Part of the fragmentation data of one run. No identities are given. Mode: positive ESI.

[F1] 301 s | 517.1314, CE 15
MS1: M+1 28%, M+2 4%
243.101(999), 265.082(553), 250.059(262), 244.106(210), 183.082(168), 266.086(121), 265.091(115), 251.062(88), 183.078(82), 211.074(69), 213.055(63), 212.081(58), 359.241(58), 502.548(46), 196.053(46), 243.767(46), 129.072(43), 247.725(42), 367.839(41), 479.265(40), 333.886(40), 345.096(39), 184.085(36), 265.852(34), 445.053(34), 392.442(33), 502.413(33), 433.956(32), 298.893(32), 333.756(32), 333.998(32), 402.226(31), 496.090(31), 502.993(30), 500.175(30), 264.227(29)

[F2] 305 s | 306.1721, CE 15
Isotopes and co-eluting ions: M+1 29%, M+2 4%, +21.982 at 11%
209.875(999), 250.902(160), 207.879(104), 115.053(80), 227.886(79), 121.088(74), 227.879(71), 129.070(69), 180.102(61), 210.880(60), 261.133(54), 268.912(54), 175.044(46), 124.079(43), 147.115(43), 116.930(41), 159.120(40), 172.995(40), 203.074(40), 187.007(37), 224.837(37), 226.910(37), 167.095(35), 120.085(35), 192.865(34), 245.892(34), 264.032(34), 103.055(32), 232.139(32), 122.092(31), 126.971(31), 225.884(31), 265.038(31), 149.001(29), 156.896(29), 209.993(29)

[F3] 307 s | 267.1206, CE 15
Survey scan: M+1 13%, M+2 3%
167.920(999), 156.893(817), 267.122(768), 150.917(413), 196.883(375), 178.067(365), 128.060(317), 209.081(317), 221.135(317), 138.093(298), 149.905(279), 146.975(269), 148.919(269), 112.916(259), 208.091(250), 167.881(240), 134.892(221), 167.055(221), 183.186(221), 105.945(211), 181.027(211), 260.794(211), 119.158(202), 157.066(202), 227.111(202), 118.071(192), 184.884(192), 152.902(183), 227.031(181), 154.101(173), 165.807(173), 129.023(163), 189.076(163), 116.950(154), 109.039(144), 132.902(144)

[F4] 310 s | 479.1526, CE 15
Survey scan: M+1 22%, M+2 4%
303.120(999), 303.083(143), 153.020(123), 195.029(104), 304.120(101), 406.028(67), 479.152(63), 381.219(57), 136.933(56), 285.112(56), 395.835(56), 141.125(51), 339.903(50), 400.200(50), 305.135(47), 211.164(45), 101.889(42), 258.069(40), 304.130(38), 382.311(38), 303.093(37), 177.057(36), 301.227(36), 101.033(35), 315.090(35), 322.259(35), 135.118(35), 231.861(34), 242.276(34), 306.375(34), 332.888(33), 399.876(33), 385.968(31), 424.511(31), 375.810(30), 199.988(30)

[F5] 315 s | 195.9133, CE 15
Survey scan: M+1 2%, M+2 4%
181.063(999), 156.067(795), 191.983(681), 112.114(636), 138.969(590), 156.975(590), 115.056(431), 149.908(409), 166.075(409), 162.038(363)

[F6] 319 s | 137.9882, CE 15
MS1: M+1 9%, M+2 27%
131.343(999)

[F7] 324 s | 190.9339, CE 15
131.083(999), 120.091(392), 161.099(367), 150.917(354), 108.052(252), 135.045(177)

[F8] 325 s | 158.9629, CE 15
115.054(999), 116.935(515), 103.008(348)

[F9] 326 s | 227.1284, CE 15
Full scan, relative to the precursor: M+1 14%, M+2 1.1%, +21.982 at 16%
138.166(999), 189.945(692), 149.909(615), 205.869(615), 186.091(557), 132.907(519), 187.073(461), 130.899(365), 190.937(346), 141.127(327), 161.957(307), 209.876(288)

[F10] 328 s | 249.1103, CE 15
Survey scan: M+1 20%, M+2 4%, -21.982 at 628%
149.907(999), 132.903(346), 167.918(323), 150.914(135), 165.077(119), 148.117(115), 167.912(111), 133.914(102), 165.923(94), 151.922(85), 190.934(83), 125.989(78), 163.040(78), 212.948(71), 147.909(69), 139.986(64), 187.007(64), 105.035(62), 193.935(57), 105.002(55), 120.090(51), 134.900(51), 169.907(51), 239.819(51), 231.136(48), 133.909(46), 142.983(44), 117.061(41), 129.072(41), 134.913(41), 134.918(41), 136.991(41), 164.066(41), 169.105(41), 194.909(41), 130.905(39)

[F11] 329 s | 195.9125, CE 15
126.961(999), 152.065(828), 186.016(485), 158.952(457), 151.896(442), 117.939(428), 156.184(414), 116.987(400), 180.907(400), 160.823(371), 179.989(371), 153.891(342), 157.921(314), 190.783(314), 188.992(300), 173.993(283), 113.965(243), 115.964(243), 138.864(228), 190.837(228), 110.969(214), 150.913(214), 153.106(214), 156.088(214), 171.925(214), 115.053(200), 155.106(200)

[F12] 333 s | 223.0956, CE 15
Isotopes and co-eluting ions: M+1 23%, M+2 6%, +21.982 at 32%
149.909(999), 132.904(863), 158.998(749), 147.913(590), 152.902(590), 128.061(522), 184.990(454), 134.096(385), 142.907(363), 173.079(363)

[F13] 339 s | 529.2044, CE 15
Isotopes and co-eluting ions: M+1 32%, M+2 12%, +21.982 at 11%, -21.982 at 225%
353.174(999), 354.175(630), 529.199(563), 354.056(259), 354.044(193), 521.713(175), 354.063(173), 354.184(170), 525.781(167), 355.333(144), 356.062(129), 396.181(123), 261.145(121), 353.142(106), 356.186(95), 272.013(92), 213.127(89), 236.803(89), 422.040(89), 126.971(86), 434.231(86), 388.226(83), 423.109(80), 162.985(78), 241.234(78), 352.042(78), 235.157(72), 156.040(69), 283.022(69), 512.197(69), 237.025(66), 277.954(66), 302.170(66), 419.104(66), 189.036(63), 243.980(63)

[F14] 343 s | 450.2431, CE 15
414.174(999), 216.827(958), 450.249(958), 426.856(918), 313.995(897), 146.060(836), 274.162(816), 276.160(795), 327.086(775), 256.104(754), 347.139(714), 162.056(713), 273.154(700), 273.111(652), 277.113(652), 439.336(652), 277.182(632), 155.053(631), 245.980(612), 115.979(610), 213.079(591), 282.806(591), 205.034(569), 227.011(530), 232.094(530), 335.232(530), 407.755(530), 273.161(514), 273.169(510), 274.056(510), 325.062(510), 159.076(489), 275.169(489), 152.083(469), 327.776(469), 368.183(469)

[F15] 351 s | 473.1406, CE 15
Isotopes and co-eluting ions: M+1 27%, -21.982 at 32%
417.115(999), 355.998(922), 332.180(893), 297.172(826), 301.133(773), 297.198(746), 432.148(746), 298.149(679), 360.387(679), 297.164(661), 167.090(653), 180.102(653), 319.099(586), 306.146(562), 271.002(559), 298.178(535), 147.057(533), 272.745(533), 297.112(533), 315.076(533), 348.066(533), 205.034(519), 234.071(506), 184.063(480), 210.122(464), 297.104(453), 269.117(440), 298.136(421), 235.995(413), 275.068(413), 328.127(413), 247.092(373), 356.132(373), 298.167(370), 253.120(360), 301.053(360)

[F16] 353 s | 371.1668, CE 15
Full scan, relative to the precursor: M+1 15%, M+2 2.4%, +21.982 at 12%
292.203(999), 195.082(894), 306.059(802), 238.072(736), 163.073(539), 280.182(539), 156.998(526), 246.145(486), 215.001(460), 300.088(447), 122.062(408), 165.027(408), 197.115(394), 212.149(394), 197.086(394), 249.079(355), 285.854(342), 211.087(315), 326.999(315), 347.228(302), 152.989(289), 224.162(289), 238.109(289), 159.118(276), 161.096(276), 269.131(276), 285.148(276), 144.056(263), 116.060(250), 133.105(250), 135.119(250), 141.998(250), 157.100(250), 179.116(250), 195.879(250), 215.103(250)

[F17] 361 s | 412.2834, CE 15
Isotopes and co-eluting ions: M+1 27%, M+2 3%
171.114(999), 351.155(966), 176.048(835), 149.134(770), 254.129(704), 283.094(704), 291.864(688), 189.164(672), 149.057(639), 351.847(639), 384.297(622), 113.940(606), 132.082(606), 129.067(604), 342.085(590), 195.084(573), 412.278(573), 220.863(557), 384.698(557), 395.274(557), 161.061(540), 228.267(540), 237.185(540), 123.119(524), 141.017(524), 303.135(524), 333.173(524), 128.062(491), 201.132(491), 247.151(491), 189.012(475), 223.142(475), 232.124(475), 314.012(475), 133.066(459), 244.088(459)

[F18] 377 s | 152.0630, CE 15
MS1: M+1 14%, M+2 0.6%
152.063(999), 126.046(44), 128.061(36), 150.048(32), 109.063(26), 115.053(16)

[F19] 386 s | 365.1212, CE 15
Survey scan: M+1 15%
203.071(999), 288.160(653), 199.021(179), 160.054(140), 115.054(111), 175.076(110), 204.075(100), 137.062(96), 143.051(94), 178.823(77), 365.122(73), 161.061(68), 291.104(67), 150.091(66), 188.046(63), 165.115(63), 123.046(60), 181.010(59), 214.854(58), 171.043(57), 124.073(57), 294.816(56), 117.070(55), 151.100(55), 237.073(55), 352.043(50), 128.062(49), 165.010(47), 269.161(43), 321.205(43), 319.210(42), 133.066(40), 152.106(40), 213.232(40), 185.098(40), 131.884(39)

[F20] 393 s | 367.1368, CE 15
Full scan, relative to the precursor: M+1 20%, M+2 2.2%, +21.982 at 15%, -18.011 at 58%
269.191(999), 129.071(467), 158.947(360), 180.101(340), 277.233(325), 199.020(309), 281.230(289), 131.088(279), 141.069(274), 126.834(269), 265.045(264), 119.088(262), 119.084(259), 229.134(259), 198.147(243), 222.187(238), 220.079(233), 207.058(218), 290.838(208), 115.058(198), 275.093(198), 195.113(197), 107.054(193), 261.082(188), 257.121(183), 169.104(166), 106.075(162), 150.067(162), 241.097(160), 199.150(157), 233.089(157), 260.085(157), 307.178(157), 176.121(157), 128.064(149), 307.193(147)

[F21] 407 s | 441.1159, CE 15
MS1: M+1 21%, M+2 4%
167.086(999), 441.115(470), 168.090(157), 284.053(129), 237.157(103), 166.076(80), 265.175(71), 307.092(66), 165.072(64), 198.821(54), 257.019(48), 299.243(48), 261.223(46), 264.134(46), 218.140(44), 350.334(43), 224.850(42), 247.969(42), 226.051(40), 248.793(39), 378.911(39), 318.937(38), 100.856(38), 177.886(38), 227.106(38), 423.139(37), 236.182(36), 152.062(35), 279.699(34), 107.921(34), 236.113(34), 318.353(34), 326.874(34), 387.921(34), 106.132(33), 176.933(33)

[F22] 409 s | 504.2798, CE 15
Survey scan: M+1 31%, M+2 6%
329.172(999), 328.187(111), 106.070(99), 229.047(95), 327.166(77), 330.171(77), 329.668(76), 293.932(73), 329.197(68), 328.194(67), 257.185(66), 167.155(64), 169.103(62), 379.024(61), 255.141(57), 268.153(57), 183.034(55), 327.158(55), 215.148(54), 330.213(52), 116.991(50), 130.963(50), 175.075(49), 289.226(49), 331.235(49), 119.084(45), 217.195(45), 307.067(45), 332.182(45), 357.207(45), 171.036(44), 330.202(43), 396.349(43), 464.148(43), 330.183(43), 120.005(42)

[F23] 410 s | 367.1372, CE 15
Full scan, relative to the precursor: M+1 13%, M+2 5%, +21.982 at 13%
309.080(999), 153.071(978), 277.109(786), 294.094(786), 171.077(744), 182.098(744), 251.053(701), 174.102(659), 287.857(650), 227.186(638), 147.078(634), 107.053(617), 170.912(617), 141.960(595), 189.090(595), 124.088(591), 239.107(574), 281.108(574), 187.005(553), 199.023(553), 226.036(553), 233.079(553), 349.134(553), 218.082(552), 202.122(531), 165.103(510), 205.100(510), 197.131(489), 129.904(468), 161.095(468), 180.869(468), 227.018(468), 267.119(468), 271.171(468), 285.108(468), 122.973(446)

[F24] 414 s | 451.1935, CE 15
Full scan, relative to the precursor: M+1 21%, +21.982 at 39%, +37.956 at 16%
413.265(999), 275.165(939), 279.193(927), 277.182(881), 277.141(676), 275.156(573), 372.186(561), 129.072(458), 364.733(458), 306.160(447), 339.128(447), 407.977(435), 199.023(412), 339.270(401), 164.127(366), 195.004(366), 259.130(366), 180.152(355), 345.063(355), 159.082(343), 255.211(343), 127.113(332), 231.067(332), 269.034(332), 256.210(321), 278.142(321), 396.104(321), 163.042(309), 258.187(298), 311.232(298), 360.156(298), 393.123(298), 334.069(286), 303.108(275), 391.128(275), 135.120(263)

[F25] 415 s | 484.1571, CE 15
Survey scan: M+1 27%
167.086(999), 264.136(458), 308.125(418), 152.063(136), 165.070(125), 166.078(104), 311.198(101), 265.141(98), 168.089(96), 309.133(73), 267.809(57), 253.200(55), 199.019(55), 307.190(48), 243.111(40), 470.917(37), 151.075(35), 402.333(34), 225.885(31), 475.987(30), 355.401(28), 309.207(27), 312.205(27), 224.103(26), 376.866(26), 309.125(25), 400.708(24), 361.692(24), 428.290(23), 470.177(23), 173.048(23), 238.881(23), 265.304(22), 258.140(22), 150.098(21), 159.115(21)

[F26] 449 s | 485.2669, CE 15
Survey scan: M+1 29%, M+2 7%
162.113(999), 358.165(244), 159.028(240), 217.032(232), 441.757(232), 311.160(228), 287.063(215), 426.200(207), 449.963(207), 372.000(182), 362.206(178), 332.721(166), 422.378(145), 221.115(141), 398.034(141), 470.880(141), 166.079(137), 236.144(137), 361.804(137), 291.161(133), 232.059(128), 107.011(124), 388.111(120), 403.066(120), 427.210(120), 161.132(116), 122.973(116), 163.112(115), 279.172(108), 439.136(108), 163.120(106), 441.268(104), 117.843(99), 138.842(99), 346.034(99), 127.005(95)

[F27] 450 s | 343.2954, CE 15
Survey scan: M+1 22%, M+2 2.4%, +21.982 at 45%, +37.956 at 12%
145.146(999), 209.872(740), 236.016(721), 195.035(500), 281.091(500), 190.049(462), 163.050(444), 196.001(444), 255.096(444), 165.072(426), 244.069(426), 184.075(407), 329.186(407), 242.200(370), 171.102(370), 240.235(333), 178.852(312), 133.985(278), 137.067(278), 144.105(278), 169.062(278), 203.037(278), 209.988(278), 239.116(278), 147.101(259)

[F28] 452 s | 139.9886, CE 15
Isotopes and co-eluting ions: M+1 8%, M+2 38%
103.031(999), 100.957(679)

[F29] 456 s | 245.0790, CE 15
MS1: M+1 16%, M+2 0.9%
201.144(999), 167.814(859), 186.092(779), 239.954(779), 182.941(719), 142.821(659), 170.060(639), 230.199(619), 148.053(617), 147.054(559), 150.863(559), 151.850(559), 122.942(557), 127.846(539), 172.999(539), 240.082(539), 146.938(476), 202.069(440), 219.210(437), 122.052(393), 160.953(380), 206.995(380), 126.980(360), 146.898(360), 178.189(360), 222.135(360), 106.066(334), 152.997(320), 211.042(320), 214.105(320), 147.912(300), 166.961(300), 197.851(300), 225.225(300), 119.046(280)

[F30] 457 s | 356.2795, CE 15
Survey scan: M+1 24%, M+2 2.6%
301.830(999), 312.134(772), 145.102(726), 208.027(726), 189.830(681), 175.149(636), 111.115(613), 221.029(613), 338.097(613), 356.277(577), 286.150(568), 322.202(477), 345.138(431), 111.080(424), 356.284(381), 223.997(363), 254.863(363), 128.064(340), 149.136(340), 167.928(340), 166.075(318), 195.101(318)

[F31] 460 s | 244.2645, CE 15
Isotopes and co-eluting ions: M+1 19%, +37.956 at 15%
136.124(999), 175.987(645), 232.792(599), 212.964(538), 116.063(492), 236.930(492), 228.896(476), 238.970(461), 220.824(446), 233.230(446), 233.258(446), 129.068(430), 141.128(430), 142.067(430), 162.101(415), 123.984(415), 127.037(398), 205.209(384), 163.132(369), 161.097(338), 101.124(323), 150.159(307), 133.104(292), 134.968(292), 135.822(292), 150.137(292), 233.081(277), 134.098(261), 200.899(256), 213.240(246), 234.834(246), 119.141(230), 207.225(230), 225.848(230), 226.836(230), 227.196(230)

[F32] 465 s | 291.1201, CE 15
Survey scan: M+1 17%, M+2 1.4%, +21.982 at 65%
209.124(999), 117.072(838), 157.101(482), 206.090(451), 115.052(435), 251.173(419), 125.020(416), 199.026(387), 231.176(322), 274.210(322), 184.131(319), 185.058(290), 159.114(274), 153.070(269), 165.023(242), 168.980(242), 254.086(242)

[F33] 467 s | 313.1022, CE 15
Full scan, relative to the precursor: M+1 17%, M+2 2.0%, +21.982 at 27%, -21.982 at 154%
156.894(999), 148.113(692), 155.088(596), 214.252(596), 118.921(500), 196.096(461), 181.092(459), 187.076(379), 197.132(365), 200.863(327), 157.092(307), 176.898(288), 184.110(288), 206.152(288)

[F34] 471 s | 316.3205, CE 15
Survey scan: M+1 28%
316.325(999), 106.085(306), 222.148(230), 130.069(227), 161.029(196), 122.874(189), 123.067(161), 213.124(151), 302.805(145), 145.888(126), 199.147(123), 314.343(123), 264.254(120), 272.995(114), 233.042(110), 235.168(107), 210.243(101), 156.976(98), 178.011(98), 245.258(98), 255.246(98), 263.026(98), 238.140(95), 246.296(91), 257.229(91), 260.281(91), 184.778(88), 213.916(88), 296.925(88), 259.133(88), 242.960(82), 270.319(82), 221.083(76), 306.374(76), 115.016(73), 253.976(73)

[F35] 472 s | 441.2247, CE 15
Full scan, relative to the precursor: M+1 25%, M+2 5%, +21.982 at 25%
341.100(999), 204.073(867), 387.804(735), 147.120(679), 246.016(641), 164.935(565), 378.160(509), 145.101(471), 343.396(434), 228.907(415), 314.104(415), 327.230(415), 427.516(377), 132.042(358), 165.002(358), 175.004(358), 181.175(358), 246.176(358), 288.722(358), 345.372(358), 359.112(358), 363.762(358), 377.187(358), 385.181(358), 396.404(358), 419.669(358), 425.222(320), 256.977(319), 228.978(302), 324.265(302), 361.799(302), 396.179(302), 423.221(302), 239.167(283), 284.871(283), 312.225(283)

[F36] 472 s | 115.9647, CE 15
111.297(999), 111.272(431), 111.960(204)

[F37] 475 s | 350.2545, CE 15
168.068(999), 231.139(956), 115.096(654), 147.068(652), 275.072(652), 115.089(519), 333.105(500), 281.866(478), 293.137(478), 162.098(434), 171.118(369), 251.064(369), 237.130(326), 143.086(304)

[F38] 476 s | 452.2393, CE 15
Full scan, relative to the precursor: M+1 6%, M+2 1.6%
407.725(999), 452.236(893), 188.159(833), 139.074(818), 167.085(787), 313.267(711), 415.169(711), 195.797(696), 400.344(666), 367.296(651), 206.768(605), 362.684(605), 139.175(590), 291.754(575), 366.443(545), 409.195(545), 307.097(530), 129.054(515), 222.200(515), 326.041(515), 410.480(500), 339.391(469), 378.364(469), 231.180(454), 374.192(454), 439.246(454), 250.886(424), 294.128(424), 335.829(424), 351.722(424), 371.114(424), 380.694(424), 409.476(409), 422.399(409), 438.414(409), 199.875(394)

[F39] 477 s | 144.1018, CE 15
144.104(999), 122.992(280), 144.099(200)

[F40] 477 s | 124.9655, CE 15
119.656(999)

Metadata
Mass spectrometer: Waters SYNAPT G2-S
